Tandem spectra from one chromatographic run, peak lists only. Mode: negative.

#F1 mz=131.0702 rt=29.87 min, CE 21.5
87.0437|999
131.0701|746
113.9248|497
71.0632|440
85.0645|302
99.9244|263
96.9811|109
121.9351|104

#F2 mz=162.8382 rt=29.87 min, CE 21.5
162.8384|999
119.0493|118
118.9917|88
118.9443|30

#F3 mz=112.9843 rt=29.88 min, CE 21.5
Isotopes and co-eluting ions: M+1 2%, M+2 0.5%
68.9943|999
112.9843|91

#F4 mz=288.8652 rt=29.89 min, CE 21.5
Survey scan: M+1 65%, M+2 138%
256.8752|999
162.8873|106

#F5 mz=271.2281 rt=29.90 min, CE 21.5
112.9842|999
271.2280|964

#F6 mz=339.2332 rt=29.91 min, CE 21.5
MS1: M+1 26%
339.2330|999
163.1115|38

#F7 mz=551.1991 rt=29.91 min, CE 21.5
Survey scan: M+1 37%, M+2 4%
112.9843|999
68.9943|105

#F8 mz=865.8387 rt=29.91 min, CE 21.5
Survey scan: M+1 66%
865.8383|999
96.2074|55
821.8517|26
70.6907|22
96.2005|12
653.0883|5

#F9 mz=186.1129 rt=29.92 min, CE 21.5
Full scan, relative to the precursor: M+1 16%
186.1127|999
125.0959|541
158.8924|127
142.8968|74
112.9840|30
64.0854|23
143.1068|22

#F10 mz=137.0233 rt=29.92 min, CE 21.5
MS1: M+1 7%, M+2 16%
93.0331|999
137.0234|792
93.0443|204
108.0204|121
108.0681|68

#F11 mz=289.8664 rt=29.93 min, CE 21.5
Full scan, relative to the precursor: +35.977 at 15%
257.8765|999
163.8884|111
258.8758|48

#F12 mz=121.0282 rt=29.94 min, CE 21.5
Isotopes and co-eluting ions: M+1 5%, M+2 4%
121.0282|999
94.0284|34
70.0480|15
77.0908|13

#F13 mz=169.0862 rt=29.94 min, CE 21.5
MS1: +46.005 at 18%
125.0959|999
169.0861|466
134.8935|121
70.9103|116
125.0594|94
134.8642|77
97.0645|75
71.0486|74
70.9063|59

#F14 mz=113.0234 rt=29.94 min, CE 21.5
68.9943|999

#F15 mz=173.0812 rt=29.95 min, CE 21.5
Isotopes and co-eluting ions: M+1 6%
173.0810|999
111.0802|586
112.9843|116
59.0122|93
78.9530|72
115.9191|65
129.8784|64
127.1113|58
76.9574|54
156.8940|42

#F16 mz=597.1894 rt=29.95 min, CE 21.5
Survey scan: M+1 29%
158.9745|999
115.9195|456
100.9323|172
112.9842|160
309.9020|133
310.9026|71
514.6998|46

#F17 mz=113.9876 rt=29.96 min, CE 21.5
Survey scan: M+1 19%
68.9943|999
69.9976|907
113.9876|211
69.9108|149
59.0487|42

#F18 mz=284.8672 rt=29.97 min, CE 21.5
252.8771|999
158.8895|100
112.9843|49

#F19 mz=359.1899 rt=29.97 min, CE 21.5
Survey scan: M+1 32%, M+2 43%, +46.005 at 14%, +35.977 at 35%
233.1656|999
112.9841|588
295.1816|245
138.8518|207
124.1130|201
139.1503|188

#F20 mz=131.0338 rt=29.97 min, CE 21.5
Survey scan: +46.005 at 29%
87.0437|999
113.9250|602
71.1028|580
131.0337|460
85.0644|368
99.9246|217
59.0125|177
69.0332|154

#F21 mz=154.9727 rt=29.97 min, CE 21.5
112.9843|999
60.9857|269
68.9943|181
58.9900|98

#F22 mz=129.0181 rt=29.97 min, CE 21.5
85.0280|999
129.0180|620
101.0229|310
61.9870|215

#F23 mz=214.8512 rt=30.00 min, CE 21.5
182.8588|999
214.8487|178

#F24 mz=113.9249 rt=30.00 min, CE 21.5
68.9943|999
69.9976|951
113.9250|244
59.0486|61
57.0329|46

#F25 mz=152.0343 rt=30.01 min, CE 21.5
152.0342|999
122.0359|47
78.9578|40
120.8955|38
108.0443|34
94.0671|23

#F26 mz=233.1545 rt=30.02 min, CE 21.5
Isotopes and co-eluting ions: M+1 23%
233.1519|999
138.9989|170
188.9422|83
112.9842|71
201.9401|51
200.9395|48
200.8657|43
201.8645|31
157.8846|29
158.8838|25

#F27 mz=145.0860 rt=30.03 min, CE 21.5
115.9194|999
100.9322|368
101.0595|204
83.0488|162
145.0858|138
99.0800|96
116.9195|94
99.9243|62
116.9270|56
101.9324|44

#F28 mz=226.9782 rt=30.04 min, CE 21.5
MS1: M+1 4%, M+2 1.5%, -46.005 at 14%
112.9843|999
68.9943|78

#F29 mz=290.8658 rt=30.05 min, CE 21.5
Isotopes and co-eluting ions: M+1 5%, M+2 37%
258.8758|999
164.8881|107

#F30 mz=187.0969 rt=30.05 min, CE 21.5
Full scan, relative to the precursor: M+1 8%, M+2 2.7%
187.0969|999
125.0959|450
158.8919|115
159.8930|112
143.8977|99
142.8965|70
99.9243|52
115.9192|44
116.9273|30
141.1272|23

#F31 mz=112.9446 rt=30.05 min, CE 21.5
68.9943|999

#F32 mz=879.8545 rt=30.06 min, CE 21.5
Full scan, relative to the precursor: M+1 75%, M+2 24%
879.8544|999
835.8645|24
872.1935|8
432.9230|7
404.4660|7
442.7509|6
149.8261|6

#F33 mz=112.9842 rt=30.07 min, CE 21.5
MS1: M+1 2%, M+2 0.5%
68.9943|999
112.9843|91

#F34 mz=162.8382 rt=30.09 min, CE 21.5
162.8383|999
70.0485|218
119.0492|81
118.9916|77
137.9277|27
104.1007|26

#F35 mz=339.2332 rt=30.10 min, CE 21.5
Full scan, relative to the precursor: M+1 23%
339.2330|999
163.1115|38

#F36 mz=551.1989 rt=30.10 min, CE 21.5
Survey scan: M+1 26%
112.9843|999
68.9942|99

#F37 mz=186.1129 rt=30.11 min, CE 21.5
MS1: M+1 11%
186.1128|999
125.0959|542
158.8919|121
142.8970|68
169.0854|26

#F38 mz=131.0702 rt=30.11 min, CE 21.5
69.9107|999
87.0437|610
131.0700|490
113.9249|311
85.0644|230
99.9244|225
70.9250|75
52.9928|69

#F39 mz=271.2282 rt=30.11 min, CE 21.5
271.2280|999
112.9843|927
68.9941|47

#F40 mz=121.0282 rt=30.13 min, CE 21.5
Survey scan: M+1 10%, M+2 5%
121.0282|999
70.7020|102
94.0279|34

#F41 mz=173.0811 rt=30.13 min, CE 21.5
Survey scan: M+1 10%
173.0810|999
111.0802|598
70.9076|139
112.9842|83
59.0122|69
129.0544|68
78.9531|67
129.8779|65
99.9244|51
129.0910|49

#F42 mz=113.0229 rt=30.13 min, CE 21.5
68.9943|999

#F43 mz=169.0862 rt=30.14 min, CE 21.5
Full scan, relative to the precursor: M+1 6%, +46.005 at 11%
125.0959|999
169.0862|402
71.0302|111
125.0594|100
134.8936|97
71.0488|95
97.0644|75
134.8641|60
69.0330|45
123.0794|40

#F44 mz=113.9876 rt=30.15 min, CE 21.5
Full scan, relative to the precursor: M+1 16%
68.9943|999
69.9976|813
113.9876|187
69.9101|123
69.9145|58
57.0331|50
59.0487|49

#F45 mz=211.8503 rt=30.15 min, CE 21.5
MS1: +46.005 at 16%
179.8584|999
180.8584|471
211.8488|134

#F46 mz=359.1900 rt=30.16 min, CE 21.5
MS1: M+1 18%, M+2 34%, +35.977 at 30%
233.1655|999
112.9839|581
295.1829|408
268.7866|336
254.9600|258
141.0915|207
77.9546|202
109.8750|182

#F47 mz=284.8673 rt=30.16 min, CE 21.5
252.8771|999
158.8892|113
112.9844|44

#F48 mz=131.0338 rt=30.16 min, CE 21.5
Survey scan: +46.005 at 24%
87.0436|999
113.9247|436
131.0337|346
85.0643|286
99.9243|235
96.9001|123
61.0400|119
69.0331|119
53.9832|117
50.0685|107

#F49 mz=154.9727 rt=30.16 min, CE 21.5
112.9843|999
60.9857|295
68.9942|183
58.9900|108

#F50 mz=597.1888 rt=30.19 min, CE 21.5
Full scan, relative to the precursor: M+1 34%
158.9746|999
115.9194|361
309.9020|167
112.9843|160
100.9325|118
310.9043|94
91.0209|53
183.9250|41
429.9476|41

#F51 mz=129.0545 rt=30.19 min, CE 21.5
85.0280|999
61.9867|360
129.0546|357
91.0228|237
82.1110|230
68.9523|218
101.0232|209

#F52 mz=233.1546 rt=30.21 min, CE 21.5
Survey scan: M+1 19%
233.1518|999
138.9987|179
188.9420|76
200.9393|74
201.9406|74
200.8657|64
112.9843|63
201.8641|33
159.8930|23
159.0647|21

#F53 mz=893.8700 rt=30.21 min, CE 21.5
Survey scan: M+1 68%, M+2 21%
893.8695|999
849.8782|28
518.0030|12
563.4678|11
807.1357|11
317.9750|10
784.9720|10
192.9570|10
567.0072|9
430.3629|9

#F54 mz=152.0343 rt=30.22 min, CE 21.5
152.0342|999
108.0439|58
120.8957|48
122.0359|47
78.9575|46
141.0281|28

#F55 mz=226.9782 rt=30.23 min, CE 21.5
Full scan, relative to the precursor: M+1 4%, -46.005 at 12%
112.9843|999
68.9942|80

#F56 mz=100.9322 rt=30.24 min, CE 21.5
100.9322|999
57.0332|25
67.0992|15

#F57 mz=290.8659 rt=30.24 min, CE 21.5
258.8758|999
164.8881|104

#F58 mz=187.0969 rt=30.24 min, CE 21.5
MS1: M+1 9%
187.0969|999
125.0959|483
159.8930|139
158.8917|102
143.8976|87
142.8971|69
99.9245|60
126.0992|37
115.9192|34
169.0857|25

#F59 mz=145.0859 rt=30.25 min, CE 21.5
115.9194|999
69.0673|420
100.9321|341
101.0594|239
83.0487|198
145.0858|146
99.0802|132
69.0716|111
116.9194|88
99.9246|60

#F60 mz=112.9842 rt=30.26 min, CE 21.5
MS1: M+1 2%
68.9943|999
112.9842|88

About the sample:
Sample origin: Solanum lycopersicum
Mass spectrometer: Thermo Q Exactive Plus Orbitrap
Sample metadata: extract: isopropanol/chloroform/methanol lipid extraction; method: C30 reversed phase, negative mode; treatment: hypoxia (48 h waterlogging); strain: Moneymaker; material: roots
Dataset: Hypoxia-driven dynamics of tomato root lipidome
